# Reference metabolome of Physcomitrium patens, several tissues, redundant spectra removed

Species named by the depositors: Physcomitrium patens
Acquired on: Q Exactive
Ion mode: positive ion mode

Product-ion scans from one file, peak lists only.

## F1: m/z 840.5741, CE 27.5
840.5710 40
184.0733 999
124.9998 212
104.1075 33
98.9844 32
86.0970 448
71.0736 36
60.0815 97

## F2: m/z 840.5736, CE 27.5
840.5740 34
184.0733 999
124.9999 244
104.1078 42
86.0970 384
71.0738 31
60.0816 89

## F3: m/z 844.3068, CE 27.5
826.2921 283
753.2908 102
480.1757 407
471.8263 94
406.1764 305
331.0943 111
313.0818 136
285.0861 200
261.0867 999
257.0917 140
217.0991 102
202.0736 154
189.1008 87
75.9734 77

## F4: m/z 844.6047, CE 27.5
184.0732 999
124.9999 190
104.1070 42
98.9848 33
86.0969 472
60.0814 79

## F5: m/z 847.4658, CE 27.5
847.4649 999
756.2690 96
659.3591 81
497.3067 102
429.1721 82
405.1378 102
184.0731 128
97.0289 152
91.0394 103
86.0971 95
85.0293 122
81.0704 91
69.0342 106
61.0293 82

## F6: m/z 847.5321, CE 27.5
847.5336 999
582.9064 285
508.3628 256
398.7479 246
377.9991 228
275.8864 235
170.0893 278
152.9689 203
129.8902 206
73.0292 184

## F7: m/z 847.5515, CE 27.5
847.5538 999
777.8469 236
688.6658 210
657.9750 228
512.5066 223
175.0439 191

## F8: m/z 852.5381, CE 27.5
852.5371 53
184.0732 999
124.9999 216
104.1074 32
98.9846 39
86.0969 480
71.0735 66
60.0815 99

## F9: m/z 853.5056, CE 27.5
853.5168 196
185.0769 115
184.0734 999
125.0001 249
104.1071 41
98.9845 39
93.0704 45
91.0550 48
87.1002 53
86.0971 414
81.0705 38
71.0735 60
67.0550 58
60.0815 121

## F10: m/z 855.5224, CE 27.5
855.5186 999
766.2839 200
429.7499 200
388.3764 207
377.0105 175
335.2202 169
184.0730 400
130.0890 161
91.0547 222
86.0968 323
81.0706 302
67.0549 233

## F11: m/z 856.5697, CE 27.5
838.5591 32
184.0733 999
124.9999 218
104.1074 36
98.9846 41
86.0969 444
71.0736 60
60.0816 92

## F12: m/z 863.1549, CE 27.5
448.0914 539
407.0640 691
406.0811 492
365.0539 999
285.0550 122
262.0396 192
257.0337 158
239.0218 179
213.0429 165
181.0289 154
158.0127 193
140.0016 225
116.9863 202
98.9757 301

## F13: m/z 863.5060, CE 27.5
863.5062 999
511.8591 194
347.4166 209
246.1575 172
234.8669 150
213.1928 166
61.8964 148
60.0815 129

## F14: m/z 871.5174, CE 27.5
871.5195 999
535.2891 178
438.3806 113
184.0740 183
179.1428 107
95.0858 103
93.0706 176
91.0546 156
86.0967 129
81.0705 112
71.0862 139
69.0342 108
67.0550 254
61.0290 118

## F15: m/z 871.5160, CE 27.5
871.5190 999
675.6464 131
615.3876 132
510.0520 124
460.8804 153
350.6501 122
191.8822 139
184.0730 272
125.0001 165
95.0859 129
93.0702 181
86.0970 241
79.0551 150
67.0548 152

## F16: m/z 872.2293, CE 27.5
514.2742 365
483.9857 999
467.4655 430
448.4637 410
336.9366 378
298.9526 647
298.9041 364
275.9349 585
270.9305 360
257.9247 402
252.9194 604
172.9523 393
154.8036 323
145.9352 321

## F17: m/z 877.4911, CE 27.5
877.4872 999
687.3596 440
464.7594 398
393.6608 348
277.3135 302
276.7452 309
194.1376 341
184.0744 477
164.9794 309
105.0709 327
81.9209 268
64.0210 280

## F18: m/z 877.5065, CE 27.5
877.5103 999
770.8136 182
642.1317 178
453.2515 199
407.3272 178
184.0733 468
145.1009 170
127.9182 185
105.0707 255
93.0703 201
91.0548 367
81.0703 425
79.0547 211
67.0549 262

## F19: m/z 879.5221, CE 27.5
879.5237 999
184.0734 129
131.0859 85
117.0702 106
105.0704 192
97.0288 94
95.0860 123
93.0703 107
91.0546 196
86.0971 89
81.0707 124
79.0546 119
69.0341 106
67.0549 188

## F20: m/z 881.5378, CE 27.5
881.5304 999
860.4634 328
336.2369 349
297.2601 272
273.0542 307
184.0735 530
95.0860 448
95.0499 387
93.0708 370
91.0549 491
81.0706 498
79.0549 282
69.0709 248
67.0550 588

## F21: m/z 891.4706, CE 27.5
891.4611 999
612.2422 151
386.4680 176
337.7542 147
334.3139 145
316.8887 142
184.0745 396
125.0958 137
97.0287 155
91.0551 172
85.0290 214
81.0707 135
79.0550 162
69.0343 191

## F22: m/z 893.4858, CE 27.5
893.4813 999
764.8711 107
423.9871 80
184.0732 179
141.8549 85
127.0391 83
97.0289 200
95.0863 108
91.0546 106
85.0289 123
81.0704 183
79.0545 86
69.0340 80
67.0550 115

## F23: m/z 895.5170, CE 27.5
895.5215 999
511.7023 144
129.0703 133
117.0705 152
105.0700 145
91.0548 210
86.0967 137
85.0292 123
81.0703 146
79.0547 166
69.0340 112
67.0549 144

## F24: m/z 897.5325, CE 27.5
897.5356 999
603.0895 158
570.5287 175
472.5239 150
258.7503 127
184.0730 170
164.9951 114
105.0701 134
91.0547 228
85.0288 165
81.0705 193
67.0549 137

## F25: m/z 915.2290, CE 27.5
477.0903 543
433.1016 999
391.0907 227
346.0782 158
268.0493 278
226.0383 375
214.0390 214
203.0235 243
200.0229 237
177.0073 179
161.0124 187
158.9970 195
140.0020 197
98.9756 180

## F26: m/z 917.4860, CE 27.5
917.4852 999
762.3725 76
613.2408 130
560.9963 68
554.1415 70
465.2834 76
405.1378 178
360.0008 72
105.0702 97
97.0290 147
91.0548 115
91.0396 75
85.0290 160
69.0340 78

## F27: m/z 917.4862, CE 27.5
917.4816 999
838.6301 124
707.3608 109
684.4682 110
113.9380 78
97.0287 158
85.0290 197
75.0030 64
73.0289 101
69.0342 144
68.0096 74
67.0551 85

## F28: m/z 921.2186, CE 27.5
391.1427 55
391.0911 999
346.0804 175
268.0489 97
245.0334 83
226.0385 216
203.0220 123
200.0228 137
185.0128 55
177.0074 60
158.9965 127
140.0019 116
116.9861 73
98.9758 159

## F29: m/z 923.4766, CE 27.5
821.6356 500
509.2728 925
437.1951 999
305.2509 381
70.9557 281

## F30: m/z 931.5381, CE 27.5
931.5373 999
648.9112 132
498.7431 114
449.2425 113
405.1328 128
382.8268 104
282.1184 105
220.8468 132
97.0283 168
91.0545 142
91.0394 141
85.0289 125
69.0341 179
67.0550 199

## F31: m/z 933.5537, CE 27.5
933.5501 999
655.3251 156
389.3839 129
113.9311 133
81.0706 128

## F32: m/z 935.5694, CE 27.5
935.5679 999
655.3271 111
493.2807 89
405.1392 119
395.4210 74
342.7078 72
185.8397 80
97.0289 112
91.0394 63
85.0288 108
81.0706 93
69.0342 115
67.0547 67

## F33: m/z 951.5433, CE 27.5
951.5444 999
588.4706 76
469.4627 62
351.1777 68
250.2633 58
249.9598 71
229.9530 59
164.9870 54

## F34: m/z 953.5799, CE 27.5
953.5790 999
682.8209 131
349.2382 118
250.0780 120
187.8501 106
97.0290 144
91.0551 153
85.0291 113
81.0705 133
67.0550 147

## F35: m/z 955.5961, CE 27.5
955.5972 999
659.3545 104
524.2055 90
497.3039 114
353.9139 111
335.8786 87
125.8690 88
109.1015 89
95.0863 88
91.0399 89
85.0290 143
81.0706 187
73.0292 97
67.0551 160

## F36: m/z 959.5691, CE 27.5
959.5632 999
690.8416 162
489.6618 158
453.7802 146
138.9055 119
93.0703 137
69.0344 109
66.9762 121

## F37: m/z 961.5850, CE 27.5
961.5891 999
518.8706 150
370.7183 152
343.7151 152
286.1185 158
247.1370 189
208.1553 144
128.9273 128
67.0550 162

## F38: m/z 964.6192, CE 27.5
737.0568 420
605.4766 999
313.2729 675
133.1010 599
109.1017 386
107.0859 389
105.0701 428
95.0859 711
95.0495 413
93.0700 405
91.0547 716
81.0704 907
71.0861 420
67.0549 966

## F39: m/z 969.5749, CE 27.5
969.5724 999
676.7496 79
497.3107 101
357.8134 72
222.7703 65
217.8484 70
97.0292 74
91.0550 73
85.0291 93
81.0706 89
69.0344 93
67.0551 87

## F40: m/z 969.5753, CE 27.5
969.5735 999
632.9878 77
332.7597 62
140.8418 60
137.1112 73
97.0291 69
95.0863 76
73.0291 86
69.0342 66

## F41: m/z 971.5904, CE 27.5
971.5906 999
715.3442 118
714.6045 89
659.3610 99
639.4886 70
497.3034 74
334.8938 90
259.1090 69
97.0288 105
91.0392 69
85.0288 103
81.0705 100
73.0290 89
69.0341 137

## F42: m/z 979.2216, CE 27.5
944.9636 520
465.0728 585
365.0536 840
334.3275 500
301.7392 386
279.8705 440
277.7372 486
266.0140 470
212.8777 404
116.9862 999
98.9758 378
75.9697 340
75.0959 351

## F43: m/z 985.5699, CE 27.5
985.5689 999
949.4180 108
814.2814 118
488.9931 115
313.2737 200
229.1432 152
167.1667 94
109.1011 256
97.0288 176
95.0495 97
81.0703 261
73.0291 103
71.0863 132
69.0706 154

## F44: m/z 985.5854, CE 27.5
985.5801 999
946.3897 124
683.3640 121
496.7773 116
314.3234 136
159.9007 99
107.0857 92
97.0286 92
85.0290 105
69.0340 97

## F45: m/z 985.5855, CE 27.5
985.5845 999
889.2171 71
829.7068 71
755.9875 79
99.0448 68
97.0293 77
95.0862 78
91.0549 116
85.0291 105
81.0707 141
79.8920 55
73.0427 63
69.0345 66

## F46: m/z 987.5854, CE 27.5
987.5820 999
960.6063 103
852.6663 131
735.8930 95
659.3591 116
566.9276 118
497.3120 128
428.9144 100
411.9676 101
405.1381 107
283.0384 105
218.2550 88
167.8923 121
69.0339 84

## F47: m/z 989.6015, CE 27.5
989.5990 999
756.3005 54
571.3045 88
543.5677 54
511.7712 54
500.1010 45
497.3051 91
405.1360 83
353.2312 58
97.0287 105
95.0862 54
85.0291 82
73.0291 53
69.0342 59
